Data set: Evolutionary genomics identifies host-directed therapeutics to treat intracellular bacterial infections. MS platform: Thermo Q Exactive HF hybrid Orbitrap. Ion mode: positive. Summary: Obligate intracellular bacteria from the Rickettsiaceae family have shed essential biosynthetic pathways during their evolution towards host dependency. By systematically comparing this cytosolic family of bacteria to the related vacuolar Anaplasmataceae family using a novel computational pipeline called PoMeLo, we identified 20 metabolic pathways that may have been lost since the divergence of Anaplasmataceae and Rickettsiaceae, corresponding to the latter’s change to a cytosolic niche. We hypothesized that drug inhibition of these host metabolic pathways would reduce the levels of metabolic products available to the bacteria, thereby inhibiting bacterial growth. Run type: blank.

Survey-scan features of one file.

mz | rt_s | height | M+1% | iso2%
394.352 | 416 | 2.7e5 | - | -
722.628 | 416 | 2.3e5 | - | -
226.951 | 416 | 1.9e5 | - | -
1210.948 | 416 | 1.5e5 | 104 | -
287.149 | 416 | 1.5e5 | - | -
557.445 | 416 | 1.3e5 | - | -
223.217 | 416 | 1.0e5 | - | -
683.489 | 416 | 9.6e4 | - | -
549.233 | 416 | 2.9e5 | - | -
548.731 | 416 | 2.5e5 | - | -
535.472 | 416 | 2.3e5 | - | -
1085.934 | 416 | 2.1e5 | - | -
585.449 | 416 | 1.6e5 | - | -
615.487 | 416 | 1.5e5 | - | -
858.471 | 416 | 1.4e5 | - | -
611.607 | 416 | 1.3e5 | - | -
307.175 | 416 | 1.3e5 | - | -
479.392 | 416 | 1.3e5 | - | -
313.192 | 416 | 9.8e4 | - | -
300.201 | 417 | 1.2e5 | - | -
507.423 | 417 | 1.0e5 | - | -
415.211 | 417 | 8.8e4 | - | -
316.256 | 417 | 8.3e4 | - | -
580.493 | 417 | 2.1e5 | - | -
760.220 | 417 | 2.0e5 | - | -
551.632 | 417 | 8.9e4 | - | -
335.880 | 417 | 8.8e4 | - | -
330.008 | 417 | 1.7e5 | - | -
312.216 | 417 | 1.1e5 | - | -
288.922 | 417 | 1.1e5 | - | -
472.411 | 417 | 1.0e5 | - | -
354.298 | 417 | 7.4e4 | - | -
758.221 | 418 | 2.8e5 | - | -
524.503 | 418 | 2.8e5 | 40 | -
759.222 | 418 | 2.5e5 | - | -
385.379 | 418 | 1.0e5 | - | -
301.147 | 418 | 7.3e4 | - | -
698.593 | 419 | 1.4e5 | - | -
761.220 | 419 | 7.7e4 | - | -
646.598 | 420 | 9.2e4 | - | -
769.423 | 420 | 8.6e4 | - | -
701.409 | 420 | 7.6e4 | - | -
413.324 | 420 | 6.8e4 | - | -
337.235 | 420 | 1.2e5 | - | -
399.308 | 420 | 8.6e4 | - | -
393.297 | 420 | 8.5e4 | - | -
774.378 | 420 | 7.1e4 | - | -
285.131 | 421 | 1.8e5 | - | -
359.240 | 421 | 9.3e4 | - | -
354.160 | 421 | 1.1e5 | - | -
309.130 | 421 | 1.0e5 | - | -
429.318 | 421 | 7.2e4 | - | -
611.628 | 421 | 6.8e4 | - | -
315.178 | 421 | 7.7e4 | - | -
413.266 | 422 | 2.8e5 | - | -
800.394 | 422 | 1.9e5 | 43 | -
382.316 | 422 | 7.0e4 | - | -
385.292 | 422 | 6.9e4 | - | -
686.439 | 422 | 3.7e5 | - | -
795.438 | 422 | 2.4e5 | 45 | -
335.125 | 422 | 1.6e5 | 19 | -
496.509 | 422 | 1.5e5 | 31 | -
921.579 | 423 | 1.9e5 | 46 | -
579.582 | 423 | 1.2e5 | 40 | -
398.187 | 423 | 8.4e4 | - | -
457.350 | 423 | 7.9e4 | - | -
331.209 | 423 | 7.1e4 | - | -
879.532 | 423 | 8.1e4 | - | -
374.363 | 423 | 6.7e4 | - | -
443.334 | 423 | 8.8e4 | - | -
935.595 | 424 | 1.6e5 | 43 | -
823.469 | 424 | 1.2e5 | - | -
736.645 | 425 | 3.4e5 | 53 | -
301.788 | 425 | 1.3e5 | - | -
722.629 | 425 | 6.9e4 | - | -
517.461 | 425 | 4.2e5 | 44 | -
707.593 | 425 | 4.0e5 | 43 | 13
856.457 | 425 | 2.8e5 | 46 | -
892.528 | 425 | 2.2e5 | 42 | 22
699.596 | 425 | 8.1e4 | - | -
617.512 | 425 | 7.0e4 | - | -
671.522 | 426 | 4.0e5 | 67 | 18
750.660 | 426 | 1.6e5 | 66 | -
546.488 | 426 | 1.3e5 | - | -
486.427 | 426 | 7.9e4 | - | -
529.461 | 426 | 3.6e5 | 41 | -
858.470 | 426 | 1.3e5 | - | -
869.512 | 426 | 9.7e4 | 45 | -
703.546 | 426 | 1.0e5 | 45 | -
728.496 | 426 | 7.7e4 | - | -
301.797 | 427 | 1.4e5 | - | -
547.492 | 427 | 6.7e4 | - | -
1454.691 | 427 | 6.6e4 | - | -
683.490 | 427 | 6.5e4 | - | -
459.354 | 427 | 3.6e5 | 31 | -
643.527 | 427 | 7.3e4 | - | -
626.647 | 427 | 7.1e4 | - | -
432.238 | 427 | 6.7e4 | - | -
423.283 | 428 | 2.8e5 | - | -
334.199 | 428 | 1.8e5 | - | -
